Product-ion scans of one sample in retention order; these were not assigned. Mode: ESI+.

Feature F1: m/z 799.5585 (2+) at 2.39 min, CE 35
133.0859 <999>, 173.4561 <349>, 173.4658 <308>, 177.1122 <553>, 199.1254 <140>, 221.1384 <220>, 229.6511 <76>, 283.1755 <107>, 309.1913 <101>, 313.3103 <142>, 341.7776 <81>, 357.3373 <102>, 518.3218 <90>, 791.5451 <168>, 799.5565 <270>, 1004.6212 <84>, 1185.8491 <78>, 1317.9220 <97>

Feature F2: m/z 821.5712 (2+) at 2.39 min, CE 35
173.4554 <724>, 173.4649 <999>, 175.0968 <237>, 177.1122 <994>, 184.0734 <756>, 199.1251 <451>, 214.7889 <201>, 221.1385 <416>, 221.6409 <233>, 313.3108 <246>, 357.3363 <206>, 522.3555 <476>, 523.3605 <907>, 598.8742 <198>, 1092.6725 <209>, 1317.9521 <202>, 1405.9677 <229>, 1597.0989 <236>

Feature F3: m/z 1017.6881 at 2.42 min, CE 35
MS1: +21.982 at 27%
104.1070 <432>, 124.9998 <73>, 184.0734 <999>, 209.1665 <21>, 270.0854 <19>, 300.3676 <21>, 478.3296 <79>, 496.3402 <661>, 504.3451 <66>, 522.3099 <25>, 522.3555 <718>, 572.8004 <22>, 880.3873 <24>, 1017.6872 <372>

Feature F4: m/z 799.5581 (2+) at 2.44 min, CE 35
133.0858 <999>, 173.4558 <152>, 173.4655 <174>, 177.1121 <676>, 199.1256 <110>, 221.1384 <346>, 265.1647 <129>, 283.1754 <84>, 313.3102 <125>, 353.2176 <94>, 357.3375 <189>, 791.0430 <96>, 791.5466 <91>, 799.5562 <343>, 1228.8698 <106>, 1229.8693 <101>, 1273.9070 <91>, 1316.9293 <90>

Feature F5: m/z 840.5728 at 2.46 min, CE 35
94.9768 <158>, 100.8871 <158>, 104.1068 <432>, 115.9046 <199>, 164.8430 <253>, 184.0729 <414>, 191.0405 <275>, 227.2008 <463>, 485.2640 <320>, 544.3382 <511>, 561.7637 <267>, 578.1987 <318>, 643.2028 <244>, 646.4728 <255>, 657.4277 <294>, 715.5921 <304>, 820.1929 <313>, 840.5661 <999>

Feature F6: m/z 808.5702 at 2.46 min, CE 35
104.1070 <19>, 124.9997 <62>, 158.9932 <12>, 184.0735 <999>, 208.8671 <17>, 229.7393 <19>, 389.6586 <15>, 405.6866 <17>, 483.5622 <16>, 558.5029 <17>, 596.1833 <15>, 650.4444 <43>, 653.0989 <19>, 690.4736 <69>, 754.5429 <21>, 772.5522 <83>, 790.5629 <74>, 808.5742 <183>

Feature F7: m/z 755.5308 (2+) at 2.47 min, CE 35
133.0858 <637>, 138.0965 <86>, 139.8892 <86>, 140.4450 <100>, 163.8510 <80>, 172.8172 <107>, 173.4599 <999>, 177.1119 <323>, 204.1411 <117>, 220.1664 <109>, 259.8202 <115>, 296.3071 <121>, 358.3404 <109>, 417.0671 <116>, 424.6251 <101>, 833.1601 <123>, 1239.1915 <131>

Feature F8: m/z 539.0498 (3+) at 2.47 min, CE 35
165.0444 <105>, 168.3875 <111>, 173.4573 <999>, 173.4664 <477>, 177.1122 <380>, 181.6571 <125>, 221.1391 <151>, 223.2339 <120>, 274.6053 <143>, 327.2023 <150>, 336.3582 <125>, 351.8376 <126>, 378.2644 <145>, 419.0770 <112>, 422.6547 <122>, 463.4789 <136>, 1182.4254 <148>, 1507.4520 <166>

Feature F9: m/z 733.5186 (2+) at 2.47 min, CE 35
133.0858 <624>, 173.4617 <999>, 175.0963 <81>, 177.1121 <365>, 199.1252 <118>, 221.1379 <204>, 309.1912 <171>, 313.3089 <119>, 357.3350 <86>, 704.8714 <90>, 725.0038 <99>, 725.5096 <105>, 945.9630 <83>, 995.8441 <83>, 1052.7604 <137>, 1136.6909 <83>, 1141.8163 <113>, 1229.8710 <149>

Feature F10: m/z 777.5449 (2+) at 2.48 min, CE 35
133.0858 <999>, 173.4557 <546>, 173.4654 <585>, 177.1118 <363>, 199.1250 <135>, 221.1383 <257>, 309.1905 <144>, 486.1930 <137>, 531.5006 <124>, 693.0452 <129>, 769.5353 <164>, 784.5557 <135>, 793.6831 <148>, 896.9474 <146>, 1004.6188 <176>, 1033.6140 <156>, 1048.6410 <190>, 1248.7609 <138>

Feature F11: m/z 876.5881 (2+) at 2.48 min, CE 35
147.3460 <44>, 147.3549 <107>, 147.3656 <70>, 173.4572 <176>, 173.4662 <62>, 177.1122 <51>, 184.0732 <50>, 227.2005 <999>, 228.2037 <126>, 323.4301 <40>, 359.9219 <39>, 518.3223 <47>, 853.5974 <40>, 859.6331 <99>, 1483.4725 <45>, 1508.9349 <41>, 1509.9626 <54>, 1568.6104 <41>

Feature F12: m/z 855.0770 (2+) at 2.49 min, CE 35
164.4749 <18>, 173.4552 <61>, 173.4648 <104>, 177.1124 <16>, 185.9485 <18>, 199.1692 <18>, 227.2007 <999>, 228.2041 <160>, 290.2389 <17>, 308.5514 <18>, 353.8377 <20>, 414.4698 <20>, 808.9612 <21>, 956.6601 <22>, 1150.3912 <19>, 1188.7191 <21>, 1448.9043 <24>, 1465.9198 <32>

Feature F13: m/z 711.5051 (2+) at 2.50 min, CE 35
133.0858 <999>, 147.3365 <135>, 147.3461 <146>, 147.3546 <302>, 147.3649 <234>, 147.3749 <147>, 147.3846 <105>, 173.4570 <570>, 173.4665 <222>, 177.1122 <543>, 221.1386 <236>, 235.1678 <107>, 410.0822 <143>, 576.9802 <121>, 602.4258 <119>, 859.6711 <118>, 1013.8680 <108>, 1389.9584 <149>

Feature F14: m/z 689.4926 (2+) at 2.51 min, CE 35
131.0701 <94>, 133.0858 <999>, 134.0892 <183>, 173.4535 <118>, 173.4636 <625>, 177.1121 <459>, 178.1152 <127>, 184.0733 <145>, 199.1248 <94>, 221.1384 <135>, 221.6402 <96>, 358.3402 <94>, 691.0021 <125>, 830.5264 <118>, 1006.6229 <101>, 1054.7749 <93>, 1098.8000 <94>, 1142.8254 <136>

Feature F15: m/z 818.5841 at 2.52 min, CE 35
89.0597 <982>, 102.9745 <374>, 104.1072 <642>, 104.9886 <619>, 115.8553 <587>, 116.0557 <581>, 118.8433 <579>, 133.0858 <667>, 143.9455 <558>, 146.9084 <658>, 184.0733 <999>, 188.1834 <688>, 199.0998 <665>, 202.9447 <740>, 208.0312 <731>, 521.6669 <968>, 682.6277 <917>

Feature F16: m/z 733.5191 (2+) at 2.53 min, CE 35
133.0858 <999>, 173.4635 <382>, 177.1122 <546>, 199.1252 <87>, 221.1384 <263>, 243.1520 <88>, 265.1649 <107>, 313.3102 <137>, 357.3363 <116>, 725.0048 <93>, 725.5047 <86>, 733.5273 <253>, 872.5408 <105>, 1096.7887 <91>, 1141.8159 <94>, 1184.8430 <120>, 1228.8776 <101>, 1229.8724 <86>

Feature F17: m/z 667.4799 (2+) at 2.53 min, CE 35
133.0858 <999>, 173.4599 <263>, 177.1122 <542>, 199.1256 <88>, 221.1385 <304>, 265.1646 <101>, 309.1911 <99>, 313.3102 <179>, 353.2177 <119>, 357.3367 <99>, 397.2444 <79>, 658.9669 <118>, 659.4671 <108>, 667.4756 <81>, 1052.7664 <83>, 1096.7957 <93>, 1140.8218 <79>, 1141.8208 <84>

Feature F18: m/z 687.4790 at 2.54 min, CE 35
89.0597 <227>, 105.1369 <94>, 133.0858 <286>, 150.0112 <101>, 178.1041 <108>, 184.0728 <159>, 197.7718 <121>, 199.1327 <120>, 283.8103 <132>, 299.2081 <121>, 340.3066 <133>, 453.0427 <108>, 486.0494 <106>, 530.8707 <118>, 551.5981 <140>, 687.4797 <999>

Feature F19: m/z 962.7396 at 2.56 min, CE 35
135.1517 <568>, 137.0361 <552>, 176.7997 <734>, 206.7652 <821>, 241.2901 <754>, 244.1005 <661>, 244.1169 <937>, 245.8842 <999>, 246.8866 <854>, 312.3569 <771>, 479.1510 <855>, 953.3123 <821>

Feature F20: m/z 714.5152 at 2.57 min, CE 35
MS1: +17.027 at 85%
81.0705 <451>, 89.0602 <999>, 133.0867 <679>, 157.9414 <480>, 368.8633 <470>, 519.5367 <465>, 580.2475 <529>, 646.5339 <480>, 657.3138 <572>

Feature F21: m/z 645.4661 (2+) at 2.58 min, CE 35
117.0909 <180>, 133.0859 <999>, 173.4563 <343>, 173.4660 <287>, 177.1120 <424>, 199.1251 <87>, 221.1384 <252>, 243.1513 <118>, 309.1918 <89>, 313.3104 <156>, 353.2174 <152>, 357.3375 <180>, 636.9529 <88>, 645.4602 <120>, 784.4897 <89>, 828.5162 <123>, 872.5386 <88>, 1052.7699 <98>

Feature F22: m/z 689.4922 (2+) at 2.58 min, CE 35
133.0858 <999>, 134.0890 <196>, 147.3530 <191>, 147.3633 <271>, 147.3738 <132>, 147.3828 <117>, 173.4626 <636>, 177.1120 <585>, 178.1154 <148>, 184.0733 <277>, 221.1384 <177>, 221.6398 <156>, 222.1417 <196>, 313.3107 <103>, 505.3122 <106>, 681.9806 <164>, 1010.7485 <130>, 1050.6632 <117>

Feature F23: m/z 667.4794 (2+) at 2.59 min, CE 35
133.0858 <583>, 162.9684 <83>, 173.4609 <999>, 177.1120 <286>, 215.8885 <81>, 220.9136 <82>, 221.1382 <171>, 240.0956 <86>, 249.3429 <99>, 304.1404 <100>, 313.3107 <92>, 353.9297 <91>, 356.4815 <90>, 386.1672 <89>, 777.0685 <79>, 801.3604 <87>, 1026.4204 <91>, 1096.7904 <102>

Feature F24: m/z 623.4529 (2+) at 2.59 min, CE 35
117.0910 <145>, 131.0701 <95>, 133.0858 <999>, 147.3443 <87>, 147.3534 <208>, 147.3645 <138>, 147.3732 <110>, 173.4559 <232>, 173.4657 <228>, 177.1121 <572>, 221.1385 <292>, 313.3105 <146>, 353.2180 <96>, 357.3359 <91>, 724.4387 <99>, 828.5084 <116>, 916.5587 <94>, 1008.7406 <148>

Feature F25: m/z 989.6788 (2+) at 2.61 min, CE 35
173.4565 <999>, 173.4660 <724>, 177.1121 <369>, 198.6150 <196>, 292.5464 <204>, 300.7843 <204>, 310.3746 <238>, 335.7758 <210>, 347.3635 <197>, 458.8477 <219>, 469.1257 <198>, 498.6991 <200>, 500.3040 <228>, 832.6141 <223>, 1177.2445 <213>, 1243.7915 <270>, 1575.8235 <311>, 1921.6599 <295>

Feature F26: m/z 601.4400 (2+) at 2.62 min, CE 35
117.0909 <164>, 133.0858 <999>, 173.4585 <906>, 177.1120 <497>, 221.1383 <281>, 239.1500 <113>, 283.0530 <113>, 306.6574 <133>, 321.2583 <127>, 392.1315 <106>, 463.5745 <116>, 492.6756 <114>, 504.3399 <186>, 593.4296 <207>, 746.5545 <120>, 767.4604 <112>, 877.6603 <122>, 1010.7555 <131>

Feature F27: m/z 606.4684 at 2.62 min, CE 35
76.9213 <326>, 81.0438 <329>, 89.0597 <492>, 117.0913 <528>, 133.0858 <636>, 173.1538 <999>, 184.0737 <976>, 298.7123 <347>, 307.2621 <618>, 374.8063 <381>, 405.2484 <334>, 456.2161 <345>

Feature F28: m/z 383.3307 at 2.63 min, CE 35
83.0313 <227>, 86.0600 <999>, 185.0757 <185>, 186.1929 <187>, 274.0216 <185>, 374.6791 <201>, 383.3319 <263>

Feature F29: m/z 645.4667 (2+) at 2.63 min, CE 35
117.0910 <105>, 131.0703 <107>, 133.0858 <999>, 173.4630 <420>, 177.1121 <559>, 199.1251 <107>, 221.1385 <373>, 313.3104 <181>, 353.2170 <105>, 460.2850 <121>, 516.3162 <101>, 636.9523 <120>, 872.5422 <133>, 960.5925 <99>, 1008.7410 <106>, 1052.7673 <102>, 1053.7621 <96>, 1096.7848 <106>

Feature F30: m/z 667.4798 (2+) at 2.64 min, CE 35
121.8513 <52>, 133.0858 <533>, 152.5099 <61>, 156.8626 <73>, 172.5412 <72>, 173.4602 <999>, 177.1122 <171>, 197.4748 <68>, 236.6223 <75>, 266.8697 <74>, 271.2623 <97>, 298.0719 <81>, 516.9735 <79>, 547.3453 <109>

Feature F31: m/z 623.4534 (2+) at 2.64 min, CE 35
117.0913 <126>, 133.0858 <999>, 147.3441 <142>, 147.3530 <290>, 147.3640 <284>, 147.3725 <135>, 173.4635 <657>, 177.1121 <688>, 199.1255 <193>, 221.1383 <342>, 251.6633 <145>, 313.3098 <280>, 397.2446 <216>, 494.3002 <155>, 740.4625 <156>, 749.8039 <120>, 784.4861 <126>, 876.6631 <135>

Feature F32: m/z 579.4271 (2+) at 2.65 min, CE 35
117.0908 <131>, 133.0858 <999>, 173.4558 <164>, 173.4656 <154>, 175.0964 <89>, 177.1120 <565>, 199.1251 <182>, 221.1383 <356>, 243.1517 <123>, 269.2840 <82>, 309.1906 <104>, 313.3099 <127>, 357.3368 <118>, 450.2773 <93>, 570.9122 <157>, 679.4103 <88>, 696.4368 <99>, 964.7151 <76>

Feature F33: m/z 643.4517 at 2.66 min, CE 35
89.0596 <999>, 110.8581 <288>, 124.0127 <264>, 133.0858 <982>, 238.9316 <291>, 643.4550 <824>

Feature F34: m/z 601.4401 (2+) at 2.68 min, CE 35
118.8320 <46>, 133.0860 <166>, 151.0871 <43>, 162.7890 <48>, 173.4578 <999>, 173.4671 <251>, 177.1119 <86>, 217.0728 <55>, 334.4289 <55>, 387.1457 <81>, 611.1910 <61>, 850.2913 <65>

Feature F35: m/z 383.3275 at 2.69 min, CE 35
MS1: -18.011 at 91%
62.9623 <331>, 86.0599 <999>, 116.9506 <236>, 153.8364 <289>, 179.1101 <296>, 231.9801 <323>, 235.8558 <293>, 249.2077 <284>, 282.0950 <261>, 374.7494 <292>

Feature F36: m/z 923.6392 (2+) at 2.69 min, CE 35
150.6729 <115>, 153.6392 <104>, 168.3996 <133>, 168.4412 <117>, 169.4736 <119>, 173.4624 <999>, 177.1123 <405>, 178.8607 <116>, 202.2066 <125>, 211.7597 <130>, 221.1379 <191>, 228.8211 <121>, 293.7903 <130>, 405.8043 <152>, 412.2578 <134>, 916.1285 <209>, 990.0485 <161>, 1822.0801 <196>

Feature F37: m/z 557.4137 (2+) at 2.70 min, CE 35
117.0910 <105>, 133.0858 <807>, 134.0893 <117>, 173.4623 <999>, 177.1122 <395>, 199.1256 <69>, 221.1382 <177>, 221.6403 <86>, 313.3100 <60>, 373.2347 <61>, 428.7628 <114>, 549.4034 <80>, 592.3671 <59>, 636.3907 <70>, 679.4136 <65>, 847.7112 <58>, 877.6675 <58>, 966.7206 <72>

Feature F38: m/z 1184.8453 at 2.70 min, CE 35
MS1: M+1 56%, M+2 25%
110.1461 <235>, 120.0913 <306>, 133.0859 <999>, 139.1741 <329>, 150.1908 <359>, 153.1723 <322>, 154.0016 <330>, 182.0015 <355>, 272.0916 <400>, 345.9535 <433>, 374.7826 <403>, 391.1372 <388>, 513.8134 <393>, 582.1343 <404>, 586.1292 <404>, 1168.8241 <645>

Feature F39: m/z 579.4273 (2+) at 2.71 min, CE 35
117.0910 <142>, 133.0858 <999>, 173.4624 <667>, 177.1121 <537>, 199.1246 <166>, 221.1384 <347>, 243.1517 <96>, 313.3094 <130>, 357.3378 <171>, 422.3514 <97>, 459.2878 <102>, 592.3631 <108>, 635.3824 <145>, 679.4092 <97>, 920.6866 <107>, 964.7123 <91>, 965.7240 <102>, 1008.7449 <160>

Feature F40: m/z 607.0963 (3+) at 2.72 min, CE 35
168.3160 <100>, 173.4501 <154>, 173.4568 <999>, 173.4656 <759>, 173.4720 <164>, 177.1120 <395>, 190.5861 <111>, 199.1251 <130>, 341.3417 <146>, 342.2031 <113>, 343.2754 <103>, 400.6497 <111>, 535.5033 <106>, 543.2975 <122>, 727.3964 <113>, 891.2049 <160>, 1106.0339 <125>, 1461.2681 <149>

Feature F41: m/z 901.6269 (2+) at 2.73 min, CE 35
159.0296 <188>, 173.4568 <999>, 173.4664 <537>, 177.1129 <357>, 181.4047 <163>, 209.2619 <182>, 217.6132 <172>, 221.1397 <189>, 246.2600 <208>, 248.0126 <192>, 286.5426 <210>, 334.5078 <200>, 361.5679 <238>, 542.8691 <214>, 560.6643 <223>, 982.2524 <255>, 1076.6138 <232>

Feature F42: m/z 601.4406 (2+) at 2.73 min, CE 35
125.2173 <62>, 133.0856 <330>, 158.9442 <76>, 164.9560 <82>, 173.4589 <999>, 177.1121 <140>, 213.2765 <84>, 221.1382 <131>, 338.7750 <84>, 365.7734 <81>, 527.0954 <83>, 585.6260 <104>, 662.8015 <95>, 693.7490 <99>, 700.1790 <100>, 879.2523 <99>, 1062.6520 <108>

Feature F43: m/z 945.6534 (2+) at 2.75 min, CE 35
173.4631 <999>, 219.1229 <174>, 240.4707 <154>, 284.0198 <150>, 376.4407 <199>, 398.7409 <159>, 443.3948 <157>, 562.7217 <169>, 910.4134 <169>, 932.5935 <159>, 943.7173 <164>, 1187.6147 <172>, 1308.8331 <160>, 1379.9523 <174>, 1475.9121 <203>, 1581.1230 <169>

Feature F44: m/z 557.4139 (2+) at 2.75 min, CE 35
131.0702 <85>, 133.0858 <999>, 134.0890 <109>, 161.1169 <96>, 173.4584 <780>, 173.4677 <169>, 177.1122 <452>, 199.1254 <155>, 221.1383 <257>, 239.1487 <96>, 256.5001 <84>, 257.8878 <107>, 313.3109 <136>, 547.3291 <104>, 548.9008 <99>, 563.8464 <95>, 784.4955 <180>, 921.6848 <119>

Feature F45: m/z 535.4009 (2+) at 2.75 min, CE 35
117.0909 <79>, 133.0858 <999>, 155.0991 <83>, 173.4576 <582>, 173.4664 <271>, 177.1122 <490>, 199.1252 <135>, 221.1384 <257>, 239.1497 <88>, 243.1507 <85>, 265.1643 <100>, 313.3098 <132>, 406.2505 <103>, 406.7499 <119>, 526.8890 <125>, 591.3578 <83>, 635.3853 <92>, 652.4119 <82>

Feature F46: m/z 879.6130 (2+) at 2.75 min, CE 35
173.4551 <447>, 173.4647 <827>, 175.0966 <127>, 177.1121 <999>, 178.8058 <160>, 198.5573 <125>, 221.1385 <396>, 336.9417 <130>, 341.3416 <275>, 353.2194 <198>, 367.8235 <146>, 597.9989 <145>, 682.5476 <141>, 685.5463 <144>, 791.6422 <146>, 873.4323 <132>, 1346.9679 <164>, 1478.0096 <165>

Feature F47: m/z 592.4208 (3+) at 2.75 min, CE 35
167.6753 <89>, 173.4563 <999>, 173.4659 <774>, 177.1122 <309>, 199.1254 <187>, 221.1383 <253>, 243.0504 <97>, 243.1516 <93>, 267.6229 <102>, 309.1909 <114>, 353.2173 <175>, 457.7035 <126>, 501.0329 <93>, 948.7444 <109>, 1128.0175 <110>, 1475.8314 <109>, 1555.2939 <110>, 1670.9622 <135>

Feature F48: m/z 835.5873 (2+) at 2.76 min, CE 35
169.8265 <86>, 172.2592 <99>, 173.4569 <999>, 173.4665 <530>, 176.8754 <87>, 177.1122 <263>, 181.3664 <87>, 221.1379 <104>, 235.5213 <103>, 243.1507 <130>, 284.1067 <104>, 316.2707 <98>, 353.2194 <135>, 361.6427 <97>, 376.7429 <98>, 718.8895 <95>, 783.5762 <123>, 1389.4952 <119>

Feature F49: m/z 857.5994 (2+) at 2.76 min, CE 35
173.4556 <844>, 173.4653 <859>, 175.0964 <143>, 177.1121 <419>, 178.1160 <227>, 184.0735 <623>, 221.1387 <353>, 243.1523 <170>, 280.1732 <181>, 298.9646 <155>, 316.4607 <148>, 323.5525 <154>, 341.3425 <212>, 381.8687 <182>, 411.8539 <190>, 417.3998 <188>, 859.1016 <999>, 859.5931 <456>

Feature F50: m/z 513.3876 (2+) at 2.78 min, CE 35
133.0858 <999>, 134.0894 <99>, 155.0989 <107>, 173.4580 <747>, 177.1120 <362>, 199.1248 <153>, 221.1385 <246>, 292.2061 <115>, 357.2125 <101>, 370.5652 <103>, 384.7384 <199>, 385.2385 <133>, 393.2504 <101>, 442.2797 <114>, 508.7658 <103>, 591.3600 <133>, 721.1736 <110>, 982.9454 <111>

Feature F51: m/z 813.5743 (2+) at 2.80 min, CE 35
161.1172 <193>, 173.4590 <999>, 175.0969 <139>, 177.1122 <926>, 199.1251 <301>, 221.1384 <501>, 229.6516 <133>, 251.6642 <129>, 265.1636 <127>, 341.3420 <312>, 353.2180 <142>, 385.3694 <293>, 397.2438 <159>, 805.5586 <187>, 813.5715 <618>, 1004.6149 <213>, 1168.8521 <126>, 1389.9824 <147>

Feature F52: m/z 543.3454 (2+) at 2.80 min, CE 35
104.1068 <900>, 133.0859 <230>, 173.4600 <982>, 227.5514 <120>, 322.0727 <121>, 338.2777 <122>, 341.3044 <131>, 477.2332 <132>, 506.3601 <318>, 507.3705 <160>, 508.3708 <368>, 541.5354 <122>, 543.3451 <999>, 616.1302 <120>, 748.5950 <136>, 916.1353 <117>, 947.5242 <122>, 982.5812 <148>

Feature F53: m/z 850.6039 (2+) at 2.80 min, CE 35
147.3465 <427>, 147.3568 <740>, 147.3667 <455>, 147.3771 <327>, 173.4558 <574>, 173.4649 <999>, 181.9266 <220>, 184.0729 <233>, 211.4800 <221>, 223.1737 <228>, 240.4484 <231>, 318.9784 <239>, 340.7587 <240>, 682.5781 <227>, 850.5977 <365>, 1362.0044 <285>, 1537.5281 <259>, 1578.1796 <309>

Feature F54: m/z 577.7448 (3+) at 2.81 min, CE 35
146.6523 <87>, 155.5949 <79>, 157.0756 <76>, 169.3709 <86>, 173.4607 <999>, 175.6709 <82>, 177.1120 <198>, 193.4833 <102>, 203.8208 <103>, 221.1384 <100>, 269.6065 <109>, 294.6560 <107>, 299.5906 <103>, 926.0665 <116>, 938.1560 <127>, 1128.7308 <108>, 1596.7596 <125>, 1653.1879 <122>

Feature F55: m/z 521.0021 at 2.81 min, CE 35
89.0596 <793>, 104.1070 <448>, 133.0859 <999>, 145.9454 <304>, 234.1815 <305>, 250.7849 <319>, 350.0665 <322>, 380.0332 <327>, 391.3648 <319>, 481.9169 <409>, 492.8335 <326>, 494.2850 <386>

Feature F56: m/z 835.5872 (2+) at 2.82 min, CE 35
147.3570 <343>, 147.3672 <177>, 173.4627 <649>, 177.1121 <999>, 178.1156 <120>, 184.0735 <272>, 221.1380 <295>, 265.1641 <140>, 341.3420 <249>, 353.2184 <132>, 385.3701 <180>, 665.4901 <139>, 783.5807 <122>, 827.5743 <301>, 828.0722 <206>, 1257.8965 <155>, 1389.9921 <123>, 1434.0157 <221>

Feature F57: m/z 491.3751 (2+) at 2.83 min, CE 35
124.0804 <85>, 133.0858 <999>, 173.4594 <626>, 177.1122 <628>, 199.1253 <108>, 221.1383 <309>, 239.1493 <93>, 357.3388 <79>, 362.2231 <237>, 409.2721 <86>, 503.3063 <177>, 547.3301 <153>, 591.3572 <123>, 592.3044 <85>, 593.7366 <80>, 635.3857 <89>, 832.6298 <79>, 917.4204 <78>

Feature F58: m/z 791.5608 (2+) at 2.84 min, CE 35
133.0859 <999>, 173.4631 <400>, 177.1122 <693>, 199.1254 <93>, 221.1384 <292>, 243.1513 <91>, 265.1648 <105>, 309.1895 <71>, 341.3423 <147>, 353.2184 <63>, 385.3687 <124>, 783.0485 <93>, 783.5483 <171>, 791.5670 <331>, 960.5944 <74>, 1212.8746 <66>, 1344.9579 <63>, 1345.9716 <63>

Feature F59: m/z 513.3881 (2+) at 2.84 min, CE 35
124.0806 <92>, 133.0858 <999>, 134.0894 <77>, 173.4548 <77>, 173.4638 <379>, 177.1122 <465>, 199.1252 <183>, 221.1387 <185>, 243.1514 <106>, 283.1749 <92>, 327.2015 <182>, 328.2050 <212>, 384.2362 <176>, 496.3950 <120>, 547.3336 <75>, 679.4141 <86>, 788.6038 <81>, 832.6353 <102>

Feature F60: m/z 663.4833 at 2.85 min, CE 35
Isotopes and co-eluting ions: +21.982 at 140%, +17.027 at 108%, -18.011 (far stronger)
192.2183 <139>, 256.1372 <157>, 327.0779 <213>, 382.0338 <166>, 383.1425 <254>, 439.2045 <452>, 478.2361 <169>, 495.2667 <999>, 551.3290 <321>, 581.4496 <151>, 607.3911 <587>

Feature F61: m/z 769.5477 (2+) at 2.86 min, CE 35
133.0859 <999>, 173.4611 <571>, 175.0967 <94>, 177.1122 <479>, 199.1253 <102>, 221.1385 <218>, 265.1649 <93>, 309.1909 <109>, 341.3426 <161>, 353.2174 <121>, 385.3683 <137>, 761.5363 <174>, 769.5463 <337>, 916.5642 <103>, 1092.6741 <107>, 1212.8721 <101>, 1257.9091 <95>, 1301.9324 <91>

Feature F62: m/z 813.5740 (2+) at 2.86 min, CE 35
154.7995 <131>, 173.4554 <586>, 173.4648 <999>, 177.1122 <558>, 199.1255 <135>, 221.1387 <540>, 260.1412 <131>, 276.1510 <125>, 341.3419 <186>, 342.3493 <146>, 385.3688 <167>, 505.6606 <144>, 805.0634 <212>, 805.5659 <157>, 813.5728 <292>, 862.3705 <146>, 903.8802 <160>, 1004.6193 <166>

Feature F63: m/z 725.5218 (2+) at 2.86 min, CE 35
133.0858 <999>, 134.0896 <77>, 147.3441 <75>, 147.3545 <163>, 147.3646 <113>, 147.3739 <90>, 173.4567 <290>, 173.4658 <139>, 175.0961 <82>, 177.1121 <500>, 221.1381 <223>, 265.1655 <81>, 341.3420 <158>, 342.3446 <82>, 547.5459 <71>, 717.5085 <77>, 873.5431 <81>, 1213.8785 <89>

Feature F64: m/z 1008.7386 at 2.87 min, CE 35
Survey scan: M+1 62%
109.8959 <194>, 133.0859 <999>, 134.8359 <185>, 163.1565 <219>, 177.1119 <251>, 186.8041 <269>, 221.1382 <297>, 258.1409 <277>, 259.9108 <315>, 358.9372 <273>, 491.2359 <330>

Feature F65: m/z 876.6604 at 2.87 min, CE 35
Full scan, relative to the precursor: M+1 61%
101.0664 <133>, 119.1093 <135>, 133.0858 <999>, 140.8978 <182>, 162.8811 <191>, 168.7901 <164>, 177.1121 <586>, 184.0734 <438>, 185.0970 <178>, 221.1391 <177>, 231.7414 <215>, 257.7215 <182>, 313.3110 <275>, 315.0901 <183>, 373.8106 <224>, 382.9175 <247>, 395.1315 <199>, 860.6417 <510>

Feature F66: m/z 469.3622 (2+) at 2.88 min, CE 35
102.0675 <96>, 117.0910 <90>, 133.0858 <999>, 134.0891 <83>, 173.4591 <465>, 175.0969 <81>, 177.1122 <517>, 199.1249 <130>, 221.1384 <275>, 283.1752 <293>, 284.1789 <220>, 340.2102 <210>, 452.3665 <166>, 459.2816 <203>, 503.3074 <233>, 547.3326 <115>, 591.3560 <133>, 635.3837 <80>

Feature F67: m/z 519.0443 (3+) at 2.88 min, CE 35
133.0858 <999>, 134.0890 <99>, 141.5853 <109>, 173.4611 <898>, 177.1123 <428>, 178.1154 <195>, 199.1257 <192>, 211.1555 <104>, 221.1385 <231>, 243.1515 <141>, 265.1646 <137>, 283.1762 <137>, 287.4938 <105>, 374.3171 <100>, 399.0383 <111>, 477.2318 <107>, 503.3068 <318>, 592.3694 <115>

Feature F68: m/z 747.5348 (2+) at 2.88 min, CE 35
131.0703 <85>, 133.0858 <999>, 173.4583 <388>, 177.1122 <535>, 199.1252 <99>, 221.1385 <348>, 265.1647 <78>, 309.1914 <97>, 341.3419 <184>, 353.2175 <91>, 385.3688 <79>, 441.2698 <76>, 739.0213 <92>, 739.5211 <160>, 747.5408 <182>, 960.5939 <82>, 1168.8518 <75>, 1213.8805 <90>

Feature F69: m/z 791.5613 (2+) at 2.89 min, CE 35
133.0859 <999>, 173.4621 <597>, 175.0964 <85>, 177.1122 <476>, 221.1385 <278>, 309.1921 <92>, 341.3423 <134>, 385.3695 <91>, 783.0480 <137>, 783.5501 <103>, 791.5704 <343>, 1004.6210 <83>, 1048.6455 <95>, 1124.8319 <68>, 1137.7007 <98>, 1168.8505 <77>, 1256.9022 <67>, 1345.9567 <90>

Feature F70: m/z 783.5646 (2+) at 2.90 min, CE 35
132.2347 <56>, 133.0860 <166>, 137.4536 <61>, 141.8816 <62>, 151.7154 <56>, 157.2004 <57>, 160.6310 <62>, 164.5118 <63>, 170.2915 <61>, 173.4538 <203>, 173.4633 <999>, 181.0210 <63>, 220.3489 <66>, 297.2404 <66>, 445.8668 <83>, 1005.9980 <94>, 1521.0630 <174>, 1522.0581 <307>

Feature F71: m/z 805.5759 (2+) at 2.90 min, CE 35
147.3289 <190>, 147.3486 <281>, 147.3587 <614>, 147.3688 <284>, 147.3779 <228>, 147.3892 <173>, 173.4574 <999>, 173.4666 <389>, 177.1115 <335>, 228.0697 <180>, 335.1390 <214>, 353.5283 <206>, 499.4622 <202>, 513.6832 <207>, 599.0449 <180>, 728.7215 <218>, 1565.0680 <276>, 1566.0834 <426>

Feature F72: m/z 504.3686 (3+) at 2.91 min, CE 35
133.0859 <520>, 147.3577 <233>, 147.3671 <105>, 147.3772 <103>, 173.4586 <489>, 177.1122 <324>, 221.1384 <186>, 239.1490 <97>, 341.3050 <129>, 342.3098 <123>, 362.2228 <150>, 443.2535 <182>, 444.2566 <133>, 461.2650 <999>, 462.2686 <765>, 547.3310 <98>, 591.3561 <92>, 652.4135 <118>

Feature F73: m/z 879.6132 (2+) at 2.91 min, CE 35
173.4628 <330>, 193.8894 <29>, 209.0108 <24>, 266.6450 <26>, 300.4557 <29>, 412.0002 <30>, 677.1707 <28>, 851.3316 <33>, 881.6168 <999>, 1137.8186 <31>, 1214.2900 <32>, 1393.5167 <34>

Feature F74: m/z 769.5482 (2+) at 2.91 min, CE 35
133.0858 <999>, 173.4626 <862>, 175.0962 <112>, 177.1122 <466>, 199.1256 <146>, 207.6383 <74>, 221.1383 <188>, 221.3846 <79>, 265.1640 <77>, 282.6911 <75>, 333.7126 <82>, 342.2761 <75>, 361.5177 <78>, 492.7209 <78>, 761.0350 <98>, 761.5330 <106>, 769.5483 <150>, 934.9937 <87>

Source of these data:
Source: Homo sapiens
Mass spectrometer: Obitrap ID-X Tribrid
Sample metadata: time: 2-10 days (fresh, pre-placement); decomposition stage: Fresh; clinical group: deceased body donor; material: tibial bone; method: reversed-phase C18, positive ESI, lipidomics
Data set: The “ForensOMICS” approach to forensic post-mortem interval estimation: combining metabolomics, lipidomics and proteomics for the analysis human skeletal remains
